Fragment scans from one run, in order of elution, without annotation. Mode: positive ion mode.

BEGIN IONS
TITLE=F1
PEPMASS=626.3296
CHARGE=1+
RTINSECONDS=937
356.1197 100
566.3662 66
594.4458 14
608.4156 13
183.9995 9
364.3453 7
485.4613 5
438.3484 5
567.3652 3
552.3981 2
END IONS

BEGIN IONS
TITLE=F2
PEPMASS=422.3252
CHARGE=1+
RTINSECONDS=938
363.3414 100
404.4039 84
362.3409 51
405.3944 42
261.1457 41
381.1600 40
219.2607 38
135.0475 32
279.2189 31
412.8082 29
END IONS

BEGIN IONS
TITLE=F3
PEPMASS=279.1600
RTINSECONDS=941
261.2099 100
205.0847 65
243.1689 65
149.0723 30
151.1183 15
167.1995 10
233.1236 8
99.0423 5
187.0071 3
141.0288 3
END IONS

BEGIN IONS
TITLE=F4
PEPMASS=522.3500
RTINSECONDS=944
184.0731 100
185.0768 32
186.0775 22
522.3470 4
504.3350 4
104.1068 3
END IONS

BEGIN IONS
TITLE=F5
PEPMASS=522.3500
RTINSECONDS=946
504.4722 100
184.0418 82
185.0524 36
186.0682 23
502.4086 2
491.7543 2
END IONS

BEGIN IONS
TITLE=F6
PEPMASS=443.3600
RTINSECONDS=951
384.3906 100
145.0857 50
240.2939 47
383.2959 37
246.2993 35
222.1916 28
425.4131 28
221.2416 28
263.3191 17
434.9294 14
END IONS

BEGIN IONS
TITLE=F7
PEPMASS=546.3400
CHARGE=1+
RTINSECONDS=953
184.0730 100
185.0766 37
186.0774 24
104.1067 7
133.0860 4
485.2039 4
472.2059 3
291.2314 3
165.0910 3
528.3356 3
END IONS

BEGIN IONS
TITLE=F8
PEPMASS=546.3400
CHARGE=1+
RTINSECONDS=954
529.4628 100
528.4901 92
184.0292 76
185.0474 30
186.0432 19
472.3374 9
516.1160 9
527.5304 6
515.3015 5
403.3258 4
END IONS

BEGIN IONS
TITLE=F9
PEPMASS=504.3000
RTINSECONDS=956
363.2797 100
361.2733 23
362.2767 19
444.2578 16
334.7268 11
204.1825 7
203.1792 6
129.0546 4
119.0852 4
123.1164 4
END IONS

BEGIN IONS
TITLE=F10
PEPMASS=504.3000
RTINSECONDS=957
363.3085 100
361.2978 23
362.3330 21
486.3428 16
487.3758 5
444.3092 3
334.9404 2
END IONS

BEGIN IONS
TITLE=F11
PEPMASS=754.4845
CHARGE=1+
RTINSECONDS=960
453.3749 100
371.2281 58
654.4876 55
385.3234 43
184.1302 31
467.5331 18
707.6361 18
302.2238 10
736.5892 9
614.5417 6
END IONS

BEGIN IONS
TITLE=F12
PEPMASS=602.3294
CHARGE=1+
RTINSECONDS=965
104.1067 100
486.2823 27
266.0638 14
221.0055 9
542.3101 9
502.3292 7
184.0729 7
439.2088 6
240.0992 6
457.2193 5
END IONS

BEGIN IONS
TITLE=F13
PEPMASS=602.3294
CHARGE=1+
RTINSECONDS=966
542.4095 100
584.5027 30
593.7209 17
543.4481 10
528.5087 8
585.5792 6
544.5626 6
541.2293 5
486.4285 5
559.5081 4
END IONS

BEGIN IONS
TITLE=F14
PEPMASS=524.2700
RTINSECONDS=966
463.2089 100
481.2288 44
361.2734 43
120.9660 42
164.0081 37
383.2552 34
327.2167 21
182.0063 16
238.0323 11
407.1830 10
END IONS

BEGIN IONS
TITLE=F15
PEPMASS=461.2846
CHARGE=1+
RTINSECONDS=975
443.3539 100
444.4194 34
401.3200 26
403.4285 25
419.2643 21
416.3938 21
313.1685 18
289.2464 16
430.3319 15
427.4183 13
END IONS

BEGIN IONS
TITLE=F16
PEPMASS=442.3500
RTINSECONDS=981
334.9196 100
391.9608 56
216.1209 23
291.3398 14
239.2169 9
335.8673 8
284.7469 7
383.3782 7
371.9532 7
392.8510 5
END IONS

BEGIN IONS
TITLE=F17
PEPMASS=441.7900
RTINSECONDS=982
334.8953 100
391.9310 58
216.0807 22
291.3394 12
239.2411 10
383.3006 7
315.0461 7
221.1925 6
144.9694 6
371.9326 5
END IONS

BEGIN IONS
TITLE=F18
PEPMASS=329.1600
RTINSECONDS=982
187.1115 100
268.2630 36
269.1897 22
98.9838 13
227.1426 9
213.1271 4
199.1120 4
END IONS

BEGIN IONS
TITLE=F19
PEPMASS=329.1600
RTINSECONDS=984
187.0907 100
273.0889 78
269.2120 77
213.0294 20
217.0063 12
311.1286 11
253.1237 9
251.0965 9
175.0439 5
227.2401 4
END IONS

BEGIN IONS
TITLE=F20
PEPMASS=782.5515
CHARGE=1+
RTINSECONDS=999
481.4027 100
399.3270 50
682.5773 48
467.4135 45
184.1324 25
585.4881 25
385.3313 19
764.5439 14
642.6246 7
302.2623 5
END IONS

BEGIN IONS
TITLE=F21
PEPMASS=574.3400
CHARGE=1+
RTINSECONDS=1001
184.0731 100
185.0767 31
186.0775 17
124.9995 2
END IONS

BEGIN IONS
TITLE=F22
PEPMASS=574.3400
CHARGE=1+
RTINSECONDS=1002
184.0700 100
185.0573 32
186.0493 23
529.5781 11
528.4020 7
433.3407 5
556.5519 5
389.4062 3
542.5914 3
522.9211 3
END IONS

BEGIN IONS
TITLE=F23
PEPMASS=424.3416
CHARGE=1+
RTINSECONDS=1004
245.2170 100
263.2127 87
407.4518 87
365.3582 53
283.2343 46
269.1617 44
309.3351 42
255.1994 41
189.1048 41
406.4281 35
END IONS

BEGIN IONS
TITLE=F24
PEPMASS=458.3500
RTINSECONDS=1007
315.1799 100
133.0858 41
165.0908 37
291.2316 25
121.0646 21
209.1170 17
441.3215 14
247.2053 12
177.1121 9
227.1275 6
END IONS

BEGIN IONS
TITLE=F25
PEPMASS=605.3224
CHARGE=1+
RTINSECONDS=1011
183.9774 100
587.4560 90
583.8223 46
545.3728 43
588.4553 39
547.4023 28
532.5945 20
563.1076 17
525.3558 16
554.1394 15
END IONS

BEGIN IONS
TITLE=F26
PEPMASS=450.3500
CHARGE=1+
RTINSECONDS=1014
391.3818 100
390.4386 83
432.0656 64
121.0269 55
306.3475 52
405.3040 46
343.1345 42
270.3229 35
399.9860 34
433.1398 33
END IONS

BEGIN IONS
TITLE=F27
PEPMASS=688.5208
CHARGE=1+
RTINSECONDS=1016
133.0858 100
184.0731 38
177.1118 25
131.0698 5
607.1533 2
221.1362 2
323.2860 2
395.1187 2
476.7298 2
END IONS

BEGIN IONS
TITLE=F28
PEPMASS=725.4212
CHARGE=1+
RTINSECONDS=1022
511.3513 100
228.1430 78
216.0298 74
310.1622 73
499.3587 70
298.1472 54
581.4254 37
593.4404 31
707.5420 12
512.4216 11
END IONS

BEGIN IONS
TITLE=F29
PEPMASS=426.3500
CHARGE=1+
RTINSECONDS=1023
246.2997 100
367.2155 80
247.3028 52
409.4055 46
408.3431 46
296.2384 45
265.2462 41
417.6944 39
245.3058 38
153.1110 36
END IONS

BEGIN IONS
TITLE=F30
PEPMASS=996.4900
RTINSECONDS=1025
811.6129 100
978.6552 92
341.3635 84
519.5325 44
425.4964 36
621.5072 22
531.5184 18
395.4049 16
793.6920 15
563.4649 14
END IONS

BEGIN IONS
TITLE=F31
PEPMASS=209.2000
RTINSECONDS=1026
191.2281 100
121.0636 23
139.1678 13
167.9842 12
167.1107 12
100.1299 7
192.1319 5
153.0713 4
99.0836 3
149.0713 3
END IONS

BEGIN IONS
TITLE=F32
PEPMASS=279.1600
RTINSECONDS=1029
205.1086 100
261.2705 40
148.9925 30
243.2516 18
223.2090 7
137.1647 6
262.1382 6
153.0042 6
195.1790 5
167.0367 4
END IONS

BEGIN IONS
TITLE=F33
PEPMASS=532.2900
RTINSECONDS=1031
391.3468 100
389.3271 22
390.3630 21
514.3542 3
515.5355 2
END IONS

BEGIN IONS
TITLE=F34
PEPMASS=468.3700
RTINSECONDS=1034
451.4180 100
450.3689 41
438.4976 21
459.1498 17
409.4272 16
184.1461 9
247.3014 9
209.1911 8
391.3996 7
335.3406 7
END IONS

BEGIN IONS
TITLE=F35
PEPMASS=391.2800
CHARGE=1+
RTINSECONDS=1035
279.0392 100
148.9328 90
373.3087 41
166.9650 24
113.1246 14
261.0385 14
341.7472 12
71.0824 11
374.3296 7
346.2815 6
END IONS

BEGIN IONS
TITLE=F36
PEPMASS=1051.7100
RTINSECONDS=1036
750.6390 100
467.4044 54
668.5582 45
951.7928 33
868.7788 18
385.3984 12
585.5229 10
610.5798 4
768.6174 4
911.7314 3
END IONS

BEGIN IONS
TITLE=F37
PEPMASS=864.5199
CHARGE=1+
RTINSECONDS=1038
782.5974 100
846.7068 62
381.3815 34
581.4401 26
664.5742 23
746.7567 14
764.7864 10
624.5471 9
847.5263 6
402.3637 6
END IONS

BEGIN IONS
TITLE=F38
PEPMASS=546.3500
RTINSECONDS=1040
184.0181 100
528.4677 80
529.4609 18
472.3965 2
184.8804 2
END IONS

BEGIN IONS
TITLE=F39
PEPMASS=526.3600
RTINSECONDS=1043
375.9399 100
385.3262 67
509.5179 55
476.5581 38
508.3993 18
334.9369 8
184.1604 5
341.3017 4
467.4702 4
496.0459 4
END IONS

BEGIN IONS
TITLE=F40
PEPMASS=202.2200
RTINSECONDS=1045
142.0374 100
160.1567 26
143.0157 25
161.1085 8
185.1626 5
162.0060 5
184.1170 2
END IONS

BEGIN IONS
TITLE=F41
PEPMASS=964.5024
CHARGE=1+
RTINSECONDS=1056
946.5356 100
779.6004 71
341.2775 44
425.3834 26
930.6493 21
589.5121 16
613.5093 16
928.6585 12
703.5344 12
661.5843 11
END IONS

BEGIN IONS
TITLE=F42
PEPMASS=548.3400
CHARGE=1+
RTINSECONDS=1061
184.0269 100
530.4568 41
185.0242 15
186.1219 6
487.3863 3
531.4867 3
END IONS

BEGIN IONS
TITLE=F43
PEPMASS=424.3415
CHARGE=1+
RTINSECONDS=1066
245.2255 100
263.2489 66
365.2932 59
295.1932 36
255.1953 33
269.1675 32
283.1904 28
175.0905 27
189.1420 27
161.0795 25
END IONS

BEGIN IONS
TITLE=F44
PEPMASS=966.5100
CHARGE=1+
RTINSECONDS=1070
948.6484 100
781.6766 67
674.6063 27
932.7188 20
591.5987 20
675.5775 19
467.5433 18
341.4009 16
848.5621 16
513.5609 15
END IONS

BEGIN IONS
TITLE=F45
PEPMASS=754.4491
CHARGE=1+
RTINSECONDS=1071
704.6364 100
686.5891 87
736.5897 79
341.3879 23
569.5516 19
183.9760 18
670.5181 17
613.6169 16
676.4890 14
710.7153 12
END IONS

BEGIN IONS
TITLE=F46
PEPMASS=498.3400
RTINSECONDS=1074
184.0731 100
185.0767 39
186.0775 32
498.3452 8
480.3355 4
104.1067 3
END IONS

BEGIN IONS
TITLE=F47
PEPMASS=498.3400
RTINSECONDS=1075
480.3841 100
183.9956 68
184.9935 30
186.0520 23
412.4557 5
414.0469 3
478.3777 3
481.5002 3
END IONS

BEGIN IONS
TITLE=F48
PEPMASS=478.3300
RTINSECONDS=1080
419.2777 100
337.2611 34
420.3539 31
460.4012 24
341.3581 17
342.3860 12
461.3657 3
163.0063 2
END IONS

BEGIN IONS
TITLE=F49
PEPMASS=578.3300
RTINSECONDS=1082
518.4567 100
183.9765 51
560.3487 50
535.3708 40
519.4187 34
437.3087 29
390.3747 26
364.3666 20
536.3943 16
569.1276 12
END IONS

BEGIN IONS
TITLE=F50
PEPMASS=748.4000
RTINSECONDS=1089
563.4472 100
730.4848 33
184.0756 11
545.4631 7
712.5406 4
341.3352 3
731.7150 3
716.6595 3
597.6841 3
739.8765 3
END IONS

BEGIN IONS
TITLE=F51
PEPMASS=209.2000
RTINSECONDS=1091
191.1705 100
120.9046 19
153.0772 13
167.9451 10
152.1411 10
187.1602 10
150.1183 9
191.8555 8
167.1057 7
108.9783 7
END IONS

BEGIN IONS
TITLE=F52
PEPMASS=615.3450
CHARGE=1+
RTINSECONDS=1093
598.6198 100
474.3598 66
597.4786 59
555.2976 52
563.9882 35
557.4290 31
583.4914 20
605.5718 15
496.4378 15
348.3873 13
END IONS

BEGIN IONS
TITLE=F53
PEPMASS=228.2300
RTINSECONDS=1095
210.0409 100
211.1911 60
212.2001 29
205.1917 22
86.0546 22
186.1779 20
168.0054 20
157.0843 19
193.1000 17
172.2096 15
END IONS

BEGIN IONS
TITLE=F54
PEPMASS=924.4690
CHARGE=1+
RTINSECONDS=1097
906.6694 100
491.4640 62
614.4961 59
313.2955 59
535.4018 54
806.5568 38
783.6856 33
397.4244 28
521.3951 23
662.5510 23
END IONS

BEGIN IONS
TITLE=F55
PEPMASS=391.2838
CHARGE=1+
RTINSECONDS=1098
279.1461 100
148.9469 95
113.0764 43
373.4626 33
167.0094 23
261.0264 14
71.0880 8
331.1803 6
347.2748 5
305.2695 5
END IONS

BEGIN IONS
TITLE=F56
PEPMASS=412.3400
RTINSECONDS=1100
353.4060 100
394.4733 46
251.2428 29
269.2125 26
395.4265 20
283.3005 19
393.6622 18
354.3654 16
157.1060 12
241.2268 12
END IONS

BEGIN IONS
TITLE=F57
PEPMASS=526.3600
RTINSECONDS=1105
375.8195 100
509.5409 79
508.4258 60
385.3505 50
376.4407 47
334.9749 14
483.3578 13
184.0974 13
465.3454 10
327.2349 7
END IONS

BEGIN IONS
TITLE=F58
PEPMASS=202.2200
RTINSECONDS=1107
141.9918 100
143.0292 25
159.9830 20
161.9365 8
185.1689 7
161.0710 6
117.9014 5
152.9942 3
END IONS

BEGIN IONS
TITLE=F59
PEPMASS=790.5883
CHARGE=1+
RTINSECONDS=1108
133.0857 100
184.0730 60
605.4390 26
177.1118 21
605.5493 8
131.0700 5
341.3043 4
175.0960 4
201.1261 3
221.1374 3
END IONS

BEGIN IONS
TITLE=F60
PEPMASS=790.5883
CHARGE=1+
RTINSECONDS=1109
591.4448 100
605.6691 41
772.5728 14
773.7422 11
547.4514 4
503.3949 3
754.6418 3
309.3019 3
353.3019 2
183.9433 2
END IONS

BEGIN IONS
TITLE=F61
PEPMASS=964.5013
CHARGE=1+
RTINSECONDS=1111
946.4876 100
779.5735 95
341.3240 44
613.5129 29
425.4122 26
930.6692 25
675.5917 21
631.5273 19
661.5438 18
761.5586 17
END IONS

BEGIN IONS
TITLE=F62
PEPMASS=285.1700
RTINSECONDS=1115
219.0865 100
153.0033 93
137.0084 71
203.0915 48
285.1691 46
237.0971 35
121.0133 33
243.0196 29
221.1022 27
171.0140 22
END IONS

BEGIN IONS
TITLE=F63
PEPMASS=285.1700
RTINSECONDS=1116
203.0703 100
219.0738 74
225.0475 17
243.0855 15
267.3142 7
237.1744 5
253.2845 5
221.1108 4
136.9578 4
271.2466 3
END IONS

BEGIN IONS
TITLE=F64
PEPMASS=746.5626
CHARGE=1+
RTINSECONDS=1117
133.0858 100
184.0729 62
177.1119 25
131.0700 7
175.0956 3
221.1372 2
END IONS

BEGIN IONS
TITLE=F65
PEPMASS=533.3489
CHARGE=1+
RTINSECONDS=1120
392.3509 100
515.3994 22
391.4337 18
393.2576 16
525.0376 13
473.3582 9
136.0421 9
503.6500 8
475.4076 7
502.3236 6
END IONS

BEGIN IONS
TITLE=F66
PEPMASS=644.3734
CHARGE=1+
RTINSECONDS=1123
581.4619 100
568.4694 45
567.4472 14
416.3034 13
553.4319 7
583.4213 6
627.5378 4
499.4547 4
453.4413 4
282.2563 2
END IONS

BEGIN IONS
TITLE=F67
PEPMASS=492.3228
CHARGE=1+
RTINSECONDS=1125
475.4638 100
474.8054 19
184.0876 4
419.3715 4
483.8896 4
483.2186 3
484.5228 2
END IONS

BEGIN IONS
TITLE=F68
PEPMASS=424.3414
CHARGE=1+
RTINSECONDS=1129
407.3563 100
245.1971 25
263.1776 17
365.2443 16
406.5011 14
295.2337 7
189.1669 7
283.1268 7
309.2620 6
179.1283 6
END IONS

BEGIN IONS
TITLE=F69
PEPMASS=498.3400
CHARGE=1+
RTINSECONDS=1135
184.0730 100
185.0767 41
104.1067 40
186.0775 29
498.3452 27
105.1100 13
480.3345 11
315.2790 2
END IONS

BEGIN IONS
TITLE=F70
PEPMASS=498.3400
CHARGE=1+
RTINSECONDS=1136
480.3929 100
479.4269 90
184.0074 35
185.0016 14
104.0381 8
186.0001 7
478.4367 5
105.0172 4
END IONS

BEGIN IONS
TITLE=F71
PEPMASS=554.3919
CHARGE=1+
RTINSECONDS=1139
104.1067 100
413.3058 45
184.0726 21
354.3000 19
260.0298 17
133.0858 10
467.6973 9
361.2895 8
350.4210 8
156.0825 7
END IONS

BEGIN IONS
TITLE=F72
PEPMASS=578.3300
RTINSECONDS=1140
104.1067 100
462.2823 23
266.0636 15
478.3290 11
221.0058 9
480.2928 8
518.3090 5
184.0731 5
459.2355 5
313.2734 4
END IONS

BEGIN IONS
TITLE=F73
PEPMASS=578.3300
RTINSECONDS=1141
518.3901 100
560.2833 39
519.3489 36
390.2990 35
437.3427 28
535.1858 13
536.3535 11
183.9479 11
561.3103 10
462.5086 8
END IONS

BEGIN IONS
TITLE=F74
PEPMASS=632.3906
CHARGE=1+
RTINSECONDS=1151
183.9713 100
614.5478 15
533.4274 14
432.8563 10
545.3785 9
573.3815 8
526.3931 6
623.4711 6
574.4518 5
447.3708 5
END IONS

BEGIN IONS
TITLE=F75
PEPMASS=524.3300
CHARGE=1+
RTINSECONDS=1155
184.0457 100
506.4636 38
185.0105 14
186.0328 8
505.5131 4
END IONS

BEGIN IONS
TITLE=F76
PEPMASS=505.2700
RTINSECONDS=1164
135.9459 100
218.0662 22
458.2964 17
411.2824 16
445.3228 16
364.3183 13
341.3953 10
446.3616 6
487.3836 4
123.9947 4
END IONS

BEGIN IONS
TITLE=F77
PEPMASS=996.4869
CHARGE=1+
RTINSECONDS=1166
811.5674 100
519.4272 77
978.5298 60
341.2368 46
465.4299 40
425.4592 23
477.3827 22
937.6209 19
686.5081 16
549.6040 13
END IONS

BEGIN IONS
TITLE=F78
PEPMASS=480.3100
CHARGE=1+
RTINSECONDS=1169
420.2590 100
421.2613 29
163.0155 24
419.2549 16
181.0260 11
124.9997 11
164.0186 8
184.0730 7
202.1071 7
104.1064 4
END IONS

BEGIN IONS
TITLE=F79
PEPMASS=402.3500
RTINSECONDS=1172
402.3476 100
342.2717 18
343.2742 12
240.2404 3
341.2689 2
144.1020 2
239.2367 1
241.2434 1
145.1052 1
END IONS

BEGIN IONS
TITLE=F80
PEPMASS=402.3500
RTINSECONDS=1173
342.3328 100
343.3347 59
341.3326 17
85.0734 10
239.2049 8
241.3051 5
86.0193 3
283.2667 2
END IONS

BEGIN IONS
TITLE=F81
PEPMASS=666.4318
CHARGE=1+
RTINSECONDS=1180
183.9625 100
525.4525 33
648.4197 19
481.4209 7
634.5024 4
507.4644 3
496.4807 2
END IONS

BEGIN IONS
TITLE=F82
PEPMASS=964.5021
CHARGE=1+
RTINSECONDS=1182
946.7261 100
779.7242 69
341.3889 46
425.4534 22
589.5223 21
761.7709 19
559.5405 17
465.5523 16
930.5201 15
928.7098 14
END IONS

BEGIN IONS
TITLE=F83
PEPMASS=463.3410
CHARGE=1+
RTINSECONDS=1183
445.4020 100
446.2605 70
454.3183 54
267.3127 50
454.9537 50
179.0614 28
309.3587 23
404.3357 19
196.9699 16
403.3510 16
END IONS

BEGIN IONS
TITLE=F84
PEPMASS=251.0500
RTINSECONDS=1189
233.2670 100
191.1088 25
234.0894 11
123.0340 10
219.2664 10
193.1451 9
195.1804 9
175.1159 8
177.1454 8
167.1382 7
END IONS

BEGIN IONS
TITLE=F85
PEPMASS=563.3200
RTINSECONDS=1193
505.4713 100
503.4513 81
545.5279 62
422.4343 49
391.4534 27
504.3423 26
531.5453 25
411.3996 21
525.6420 19
502.3630 15
END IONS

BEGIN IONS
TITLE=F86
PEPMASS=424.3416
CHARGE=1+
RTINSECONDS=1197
365.3008 100
407.3836 39
263.2162 23
245.2183 16
406.4138 10
281.2920 7
366.3666 5
189.2243 5
267.1894 5
255.1385 4
END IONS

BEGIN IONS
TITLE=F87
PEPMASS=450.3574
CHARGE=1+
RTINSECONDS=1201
432.3692 100
391.3997 81
379.9904 35
271.2679 34
307.3279 28
441.6697 22
433.3866 20
109.0961 18
293.3250 18
289.3266 17
END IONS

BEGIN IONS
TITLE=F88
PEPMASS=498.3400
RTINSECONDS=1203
184.0731 100
498.3452 71
104.1067 51
185.0768 44
186.0776 31
480.3349 17
105.1100 13
106.1105 2
END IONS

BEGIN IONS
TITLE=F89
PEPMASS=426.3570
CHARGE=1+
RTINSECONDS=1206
367.3278 100
265.2476 30
283.1835 26
297.2839 26
269.1304 21
311.1884 17
255.1137 16
247.3039 14
325.3938 11
241.0916 9
END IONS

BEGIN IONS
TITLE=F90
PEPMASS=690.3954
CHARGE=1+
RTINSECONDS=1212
184.0730 100
505.3882 40
165.0908 11
341.3040 8
137.0960 3
395.3158 3
239.1284 3
252.1243 2
END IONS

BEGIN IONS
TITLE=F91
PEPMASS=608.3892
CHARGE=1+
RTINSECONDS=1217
496.3702 100
183.9801 96
467.3615 48
590.4471 28
364.2827 18
591.4692 14
550.4631 12
480.4479 12
478.4251 8
522.3978 5
END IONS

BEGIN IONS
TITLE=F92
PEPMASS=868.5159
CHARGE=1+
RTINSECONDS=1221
371.2285 100
654.4646 77
453.3587 42
216.0353 39
499.3953 36
581.4842 32
821.6102 31
298.1848 21
850.7062 18
736.5475 15
END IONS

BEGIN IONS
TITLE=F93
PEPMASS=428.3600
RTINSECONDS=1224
368.3175 100
369.3107 53
266.1968 32
298.1811 23
284.1518 21
367.2878 21
270.1712 19
312.1991 16
256.0836 14
248.2003 13
END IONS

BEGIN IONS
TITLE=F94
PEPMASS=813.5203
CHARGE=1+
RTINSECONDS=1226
184.0730 100
668.4468 81
170.1537 73
585.3736 38
453.3322 33
451.3158 32
734.4941 31
184.1693 21
752.5092 14
168.1380 13
END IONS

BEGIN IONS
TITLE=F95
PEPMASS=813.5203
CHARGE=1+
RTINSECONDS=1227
750.5950 100
752.5681 32
795.6172 27
734.5663 23
668.4056 22
451.3898 19
453.4569 18
512.4918 10
585.4470 10
595.5224 7
END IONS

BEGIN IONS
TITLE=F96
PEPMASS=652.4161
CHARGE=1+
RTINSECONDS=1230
602.5042 100
467.4483 48
634.5065 26
511.4896 13
184.0326 9
390.3490 7
480.4637 7
635.5397 3
620.5162 3
END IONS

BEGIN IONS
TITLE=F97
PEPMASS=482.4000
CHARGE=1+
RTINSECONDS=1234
133.0858 100
283.1747 42
177.1119 28
341.2949 10
239.1486 8
195.1223 7
184.0733 4
339.2890 3
340.2920 2
END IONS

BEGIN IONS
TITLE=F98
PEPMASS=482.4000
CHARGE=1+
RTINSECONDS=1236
465.3887 100
283.1205 67
464.3155 20
341.3264 4
END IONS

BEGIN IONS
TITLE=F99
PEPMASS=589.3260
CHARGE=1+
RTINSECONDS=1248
531.5010 100
571.5095 49
546.5154 40
529.4598 35
491.4841 32
580.1800 28
530.4752 25
539.2382 22
532.1346 20
570.9050 18
END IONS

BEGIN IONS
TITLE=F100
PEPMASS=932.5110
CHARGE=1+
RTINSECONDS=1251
747.6215 100
914.6119 93
729.5826 28
629.5367 25
341.3299 23
896.6127 23
425.3340 18
814.5073 14
599.4540 11
796.6260 11
END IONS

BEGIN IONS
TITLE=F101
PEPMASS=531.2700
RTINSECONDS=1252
411.2629 100
235.1096 81
397.2634 69
307.1288 66
132.9906 42
118.9756 41
390.4166 33
243.0708 30
513.3995 19
279.2075 18
END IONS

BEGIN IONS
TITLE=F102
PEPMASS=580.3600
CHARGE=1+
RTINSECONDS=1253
364.3301 100
184.0214 87
439.4421 50
562.4463 47
313.3127 34
438.3464 21
184.9976 16
454.3706 12
480.4432 10
421.4431 9
END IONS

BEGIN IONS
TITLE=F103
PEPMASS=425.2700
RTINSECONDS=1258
365.3302 100
367.3284 66
263.2352 38
245.2710 38
406.4383 35
269.2430 31
283.2666 30
189.0302 25
407.3521 25
309.2677 24
END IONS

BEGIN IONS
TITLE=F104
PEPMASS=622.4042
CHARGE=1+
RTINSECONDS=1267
184.0271 100
481.4617 58
496.4711 21
604.5534 16
590.4792 9
572.5552 6
524.5930 5
364.3586 4
184.9903 3
259.2426 3
END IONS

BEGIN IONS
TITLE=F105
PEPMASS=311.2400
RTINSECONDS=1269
293.2964 100
279.2761 48
275.3394 11
219.2309 7
135.0971 7
199.1522 7
223.2284 6
209.2312 5
137.0721 5
255.2556 5
END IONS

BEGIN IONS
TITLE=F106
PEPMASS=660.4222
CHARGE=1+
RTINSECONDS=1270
184.0023 100
601.4471 41
642.5897 23
502.3997 10
519.5317 9
600.5417 8
628.4910 7
562.5123 6
477.5181 6
462.3434 3
END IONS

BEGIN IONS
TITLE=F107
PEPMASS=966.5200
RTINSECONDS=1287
948.5976 100
781.6074 65
341.4225 38
519.5688 19
467.3959 19
763.6455 17
425.4614 15
561.6063 14
591.5093 12
507.4589 11
END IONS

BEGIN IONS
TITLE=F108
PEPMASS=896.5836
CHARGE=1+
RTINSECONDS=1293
764.6234 100
581.4478 99
699.4917 49
481.3962 29
298.2234 24
878.6784 19
499.3710 15
821.6422 14
399.3916 12
682.6426 11
END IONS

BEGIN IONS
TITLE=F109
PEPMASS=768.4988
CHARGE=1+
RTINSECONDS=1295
453.3167 100
721.6002 65
750.4572 59
399.3809 50
571.4113 50
481.3831 40
371.2658 30
627.5470 25
736.5599 22
693.4946 15
END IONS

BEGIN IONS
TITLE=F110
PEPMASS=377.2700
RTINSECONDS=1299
195.0541 100
359.2551 34
303.2395 27
177.0466 12
360.3872 11
333.2985 10
317.2542 9
345.2845 9
368.8136 8
336.1982 7
END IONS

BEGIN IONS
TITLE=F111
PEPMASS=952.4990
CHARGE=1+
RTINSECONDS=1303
341.3176 100
934.6147 94
811.6119 73
519.5198 46
425.3589 46
549.5051 46
834.5835 36
591.5361 26
621.6177 19
635.6053 16
END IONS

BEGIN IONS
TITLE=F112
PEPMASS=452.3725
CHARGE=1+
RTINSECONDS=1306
273.2863 100
434.4617 84
435.4849 70
393.3667 67
291.3070 64
323.2927 43
241.1862 41
189.2006 41
297.2722 40
311.2997 34
END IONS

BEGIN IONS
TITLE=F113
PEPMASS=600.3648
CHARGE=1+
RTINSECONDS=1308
211.0963 100
237.1120 32
459.3466 32
137.0596 29
541.2892 18
390.2765 16
417.2971 8
135.0803 8
292.2996 8
385.3104 8
END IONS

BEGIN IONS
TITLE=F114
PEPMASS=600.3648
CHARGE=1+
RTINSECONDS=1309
390.3152 100
364.3028 36
459.4130 24
582.4298 20
541.4150 13
211.0505 8
237.0888 4
583.6021 3
END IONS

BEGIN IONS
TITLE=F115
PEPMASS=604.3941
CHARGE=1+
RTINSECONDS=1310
184.0080 100
463.4200 92
586.5101 15
338.1697 5
451.4367 5
544.4396 4
390.2863 4
561.4885 3
364.3952 3
506.5212 2
END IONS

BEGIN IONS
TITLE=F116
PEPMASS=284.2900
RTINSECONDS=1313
266.2550 100
225.0570 66
267.1386 46
243.0572 45
248.1847 19
224.2545 19
122.9595 16
242.0683 15
256.1512 14
171.0842 13
END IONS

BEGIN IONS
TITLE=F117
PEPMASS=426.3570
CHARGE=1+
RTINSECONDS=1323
367.2931 100
265.2432 29
283.2037 22
297.1953 22
269.1660 21
311.2382 17
247.2157 16
255.1267 15
241.1466 10
227.0800 7
END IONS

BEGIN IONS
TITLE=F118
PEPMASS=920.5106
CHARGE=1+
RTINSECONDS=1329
902.6675 100
779.6377 56
341.3735 28
802.5714 25
613.6638 24
675.6786 23
589.6504 22
631.6503 21
425.4386 20
730.5621 18
END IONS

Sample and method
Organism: Papio anubis
MS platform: LTQ Orbitrap Velos (Thermo Scientific)
Material: fetal cardiac tissue
Dataset: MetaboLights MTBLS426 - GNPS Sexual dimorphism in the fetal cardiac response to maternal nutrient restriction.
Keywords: Papio anubis
